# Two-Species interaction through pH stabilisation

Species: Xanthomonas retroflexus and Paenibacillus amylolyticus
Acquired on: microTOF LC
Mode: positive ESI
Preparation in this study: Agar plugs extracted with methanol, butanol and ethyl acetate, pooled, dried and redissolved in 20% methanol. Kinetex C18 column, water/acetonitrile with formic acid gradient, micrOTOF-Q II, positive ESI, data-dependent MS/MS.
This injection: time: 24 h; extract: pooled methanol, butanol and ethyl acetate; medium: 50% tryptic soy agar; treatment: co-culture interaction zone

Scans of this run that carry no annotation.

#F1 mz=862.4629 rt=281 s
major (>30%): m/z 169.1390 211.1488 231.1738 338.1359 409.2083 437.2037 441.3087 550.2878
moderate (5-30%): m/z 183.1534 197.1313 232.1775 310.2141 324.2319 339.1392 410.2177 438.2070 439.2094 442.3100 461.7688 517.8126 518.3109 551.2878 607.3098 615.8728 616.3717 617.3442 630.8458 631.3437

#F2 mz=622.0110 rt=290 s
major (>30%): m/z 393.9716 540.0042
moderate (5-30%): m/z 186.9656 229.9229 246.9270 267.9394 269.9375 274.9326 289.9454 290.9306 309.9577 311.9475 329.9617 331.9574 351.9618 352.9516 353.9603 373.9605 413.9788 415.9744 455.9838 457.9804 475.9926 477.9867 558.0187

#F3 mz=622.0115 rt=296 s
major (>30%): m/z 477.9882 540.0071 558.0203
moderate (5-30%): m/z 125.9977 208.9666 267.9381 269.9429 274.9369 287.9527 289.9467 292.9276 329.9600 331.9565 349.9632 351.9626 353.9600 373.9670 391.9739 393.9720 413.9784 414.9706 415.9707 455.9859 457.9841 475.9937 541.0081

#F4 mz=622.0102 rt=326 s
major (>30%): m/z 393.9718 477.9879 540.0043 558.0129
moderate (5-30%): m/z 245.9386 267.9429 269.9377 274.9360 287.9508 289.9464 331.9547 333.9506 351.9583 352.9469 353.9563 395.9548 413.9766 415.9688 416.9675 455.9866 475.9922 478.9888 541.0073

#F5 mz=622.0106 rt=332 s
major (>30%): m/z 331.9586 477.9915 540.0051 558.0148
moderate (5-30%): m/z 248.9184 267.9462 269.9392 287.9481 289.9462 290.9355 311.9540 351.9608 353.9560 373.9645 393.9731 395.9685 413.9764 415.9731 455.9902 457.9790 475.9930 541.0117

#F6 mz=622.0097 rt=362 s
major (>30%): m/z 331.9564 393.9751 540.0078 558.0160
moderate (5-30%): m/z 269.9392 274.9409 287.9497 289.9457 290.9309 309.9568 329.9576 373.9733 413.9774 415.9737 437.1942 455.9890 475.9929 477.9910 478.9908 541.0197

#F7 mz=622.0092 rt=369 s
major (>30%): m/z 475.9937 477.9891 540.0072 558.0170
moderate (5-30%): m/z 269.9480 274.9327 287.9633 289.9453 311.9551 329.9555 331.9553 351.9599 373.9708 393.9704 413.9802 415.9764 455.9911 457.9773 541.0103

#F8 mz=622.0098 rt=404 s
major (>30%): m/z 477.9870 540.0089 558.0152
moderate (5-30%): m/z 245.9442 247.9395 269.9410 274.9323 287.9507 289.9488 290.9319 311.9505 329.9594 331.9576 349.9716 351.9593 373.9615 393.9702 413.9775 415.9791 455.9872 457.9848 475.9915 541.0059

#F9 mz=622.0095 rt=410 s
major (>30%): m/z 393.9724 455.9901 475.9966 477.9883 540.0090 558.0191
moderate (5-30%): m/z 247.9371 269.9376 274.9364 289.9500 329.9633 331.9589 333.9519 351.9716 352.9503 354.9436 413.9751 415.9747 457.9824 541.0118

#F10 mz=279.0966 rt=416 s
major (>30%): m/z 167.0913 177.0746 178.0822 195.0855
moderate (5-30%): m/z 105.0421 152.0690 165.0749 166.0809 168.0955 176.0650 179.0883 194.0775 196.0872 205.0787 206.0813 223.0798 224.1189

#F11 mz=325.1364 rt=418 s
major (>30%): m/z 167.0919 177.0754 178.0826 195.0858 223.0803
moderate (5-30%): m/z 152.0670 165.0739 168.0945 179.0889 194.0771 196.0903 205.0783 224.0848 233.0656 251.0731
minor (<5%): m/z 206.0757

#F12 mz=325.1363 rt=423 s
major (>30%): m/z 167.0915 177.0756 178.0819 179.0891 195.0859 205.0718 223.0791
moderate (5-30%): m/z 152.0681 165.0744 166.0815 168.0928 176.0669 180.0936 194.0776 196.0884 206.0746 224.0821 233.0633 251.1088
minor (<5%): m/z 145.0329

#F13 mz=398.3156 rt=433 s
major (>30%): m/z 184.1375 352.3237 353.3253
moderate (5-30%): m/z 138.1330 185.1390 230.1434 354.3287
minor (<5%): m/z 98.0660 110.0678 128.0757 139.1337 144.0714 156.0693 166.1285 212.1339

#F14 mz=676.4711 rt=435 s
major (>30%): m/z 535.4724 536.4736
moderate (5-30%): m/z 219.2129 237.2254 268.2670 299.2608 311.2610 537.4799
minor (<5%): m/z 121.1066 137.1394 280.2667

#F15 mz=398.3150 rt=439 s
major (>30%): m/z 352.3227
moderate (5-30%): m/z 98.0664 138.1346 184.1366 230.1423 353.3263
minor (<5%): m/z 127.0464 128.0761 156.0694 166.1268 185.1386 212.1366 284.2704 354.3287

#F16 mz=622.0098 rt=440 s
major (>30%): m/z 393.9711 477.9871 540.0064 558.0164
moderate (5-30%): m/z 247.9371 269.9392 274.9331 289.9513 311.9510 331.9533 351.9611 353.9551 373.9693 413.9795 415.9698 455.9833 475.9966 541.0145

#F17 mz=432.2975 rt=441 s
major (>30%): m/z 218.1213 386.3071
moderate (5-30%): m/z 172.1180 200.1114 219.1253 246.1167 387.3066
minor (<5%): m/z 119.0935 182.1005 201.1168 264.1246

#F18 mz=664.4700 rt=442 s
major (>30%): m/z 523.4703
moderate (5-30%): m/z 123.1227 225.2207 268.2695 299.2607 521.4557 524.4755 525.4843

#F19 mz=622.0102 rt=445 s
major (>30%): m/z 393.9715 477.9873 540.0071 558.0153
moderate (5-30%): m/z 269.9413 289.9416 291.9379 329.9562 331.9531 333.9509 351.9657 353.9559 413.9790 415.9659 455.9834 457.9815 475.9956 541.0064

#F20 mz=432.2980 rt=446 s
major (>30%): m/z 218.1216 386.3069
moderate (5-30%): m/z 172.1164 200.1091 219.1275 246.1148 387.3099
minor (<5%): m/z 119.0772 247.1204 264.1265 284.2669

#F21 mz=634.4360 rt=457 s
major (>30%): m/z 247.2099 291.2332
moderate (5-30%): m/z 121.0715 133.0927 147.0876 149.1042 165.0982 177.1176 209.1204 248.2117 273.2207 292.2381 335.2602 495.4420
minor (<5%): m/z 191.1472

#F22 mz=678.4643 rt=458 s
major (>30%): m/z 535.4728 536.4760
moderate (5-30%): m/z 123.1249 237.2257 247.2092 248.2119 268.2661 291.2359 299.2614 311.2587 537.4800
minor (<5%): m/z 95.0931 121.1046 133.0930 135.1223 165.0974 177.1203 219.2148 221.1445 225.2250 238.2338 269.2703 273.2256 280.2670 292.2405 538.4919

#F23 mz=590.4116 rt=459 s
major (>30%): m/z 247.2085 291.2353
moderate (5-30%): m/z 121.0732 133.0923 147.0882 165.0962 177.1183 209.1183 248.2114 273.2241 292.2382
minor (<5%): m/z 163.1145 193.1263 289.2513

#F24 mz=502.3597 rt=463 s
major (>30%): m/z 247.2100 291.2361
moderate (5-30%): m/z 121.0725 163.1141 165.0949 209.1216 248.2140 292.2384 359.2166

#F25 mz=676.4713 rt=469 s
major (>30%): m/z 535.4713 536.4738
moderate (5-30%): m/z 237.2247 268.2661 280.2668 299.2608 537.4807
minor (<5%): m/z 109.1062 121.1067 123.1224 219.2130 225.2228 311.2615 538.4851

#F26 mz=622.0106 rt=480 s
major (>30%): m/z 393.9731 475.9955 477.9895 540.0042
moderate (5-30%): m/z 269.9409 289.9454 290.9354 331.9565 349.1826 351.9648 413.9791 455.9923 457.9861 541.0078 558.0172

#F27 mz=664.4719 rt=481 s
major (>30%): m/z 523.4718 524.4766
moderate (5-30%): m/z 268.2649 299.2638 521.4525 522.4604 525.4758
minor (<5%): m/z 207.2153 225.2253

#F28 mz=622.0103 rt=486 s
major (>30%): m/z 477.9867 540.0063 558.0165
moderate (5-30%): m/z 311.9496 329.9565 331.9555 351.9648 393.9696 413.9735 415.9761 455.9861 457.9841 475.9931 541.0099

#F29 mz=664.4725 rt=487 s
major (>30%): m/z 523.4708 524.4744
moderate (5-30%): m/z 268.2650 299.2603 521.4548 522.4619 525.4780
minor (<5%): m/z 109.1068 225.2272

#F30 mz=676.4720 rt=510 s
major (>30%): m/z 535.4726 536.4739
moderate (5-30%): m/z 237.2249 268.2655 299.2597 537.4830
minor (<5%): m/z 109.1070 121.1097 135.1249 207.2138 219.2153 238.2269 280.2681 311.2622
